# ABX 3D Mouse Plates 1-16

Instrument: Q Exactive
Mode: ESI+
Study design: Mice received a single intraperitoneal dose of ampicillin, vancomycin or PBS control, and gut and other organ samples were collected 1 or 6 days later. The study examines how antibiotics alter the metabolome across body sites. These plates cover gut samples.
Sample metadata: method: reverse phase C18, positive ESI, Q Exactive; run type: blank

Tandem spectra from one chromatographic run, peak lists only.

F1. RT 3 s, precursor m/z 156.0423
Vs [> 50 %]: 156.042
S [15–50 %]: 72.938, 74.097, 113.964
M [4–15 %]: 90.948, 130.063, 131.974, 132.958, 150.969
W [≤ 4 %]: 70.958, 112.052

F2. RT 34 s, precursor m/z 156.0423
Vs [> 50 %]: 156.042
S [15–50 %]: 72.937, 74.097, 113.964
M [4–15 %]: 90.948, 130.063, 131.974, 132.959, 150.969
W [≤ 4 %]: 60.025, 63.976, 70.958, 73.077, 111.984, 112.053, 115.964, 126.096, 142.967

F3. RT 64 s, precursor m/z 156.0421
Vs [> 50 %]: 156.042
S [15–50 %]: 72.937, 74.097, 113.964
M [4–15 %]: 70.958, 90.948, 130.063, 131.974, 132.959, 150.969

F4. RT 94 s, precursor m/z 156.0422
Vs [> 50 %]: 156.042
S [15–50 %]: 74.097, 113.964, 130.063
M [4–15 %]: 72.937, 90.948, 131.974, 132.958, 150.969
W [≤ 4 %]: 50.027, 70.958, 98.914

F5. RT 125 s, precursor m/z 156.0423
Vs [> 50 %]: 113.964, 156.042
S [15–50 %]: 72.937, 74.097, 90.948, 131.974
M [4–15 %]: 130.063, 132.958, 150.969
W [≤ 4 %]: 73.938, 74.938, 108.958, 115.964, 143.069

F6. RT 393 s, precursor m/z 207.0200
Vs [> 50 %]: 115.964
S [15–50 %]: 133.975
M [4–15 %]: 116.972, 184.002
W [≤ 4 %]: 116.053, 165.991

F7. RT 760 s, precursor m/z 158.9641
Vs [> 50 %]: 90.977
M [4–15 %]: 58.066

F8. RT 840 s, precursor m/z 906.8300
Vs [> 50 %]: 158.965, 226.952
S [15–50 %]: 90.977, 362.927
M [4–15 %]: 56.020, 81.878, 87.925, 144.929, 356.709, 430.911, 851.901

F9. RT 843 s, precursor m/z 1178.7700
Vs [> 50 %]: 158.965, 226.952
S [15–50 %]: 90.977
M [4–15 %]: 53.998, 75.893, 78.032, 137.897, 248.747, 313.247, 362.929, 413.969, 478.908, 496.938, 763.854, 1096.632

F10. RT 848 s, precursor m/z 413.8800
Vs [> 50 %]: 90.977
S [15–50 %]: 64.978, 158.964
M [4–15 %]: 184.016, 193.893, 207.066

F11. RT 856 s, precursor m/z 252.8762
Vs [> 50 %]: 184.889
S [15–50 %]: 115.964
M [4–15 %]: 64.978, 250.177

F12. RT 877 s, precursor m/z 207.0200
Vs [> 50 %]: 115.964
S [15–50 %]: 133.975
M [4–15 %]: 116.972, 165.991, 184.002
W [≤ 4 %]: 156.991
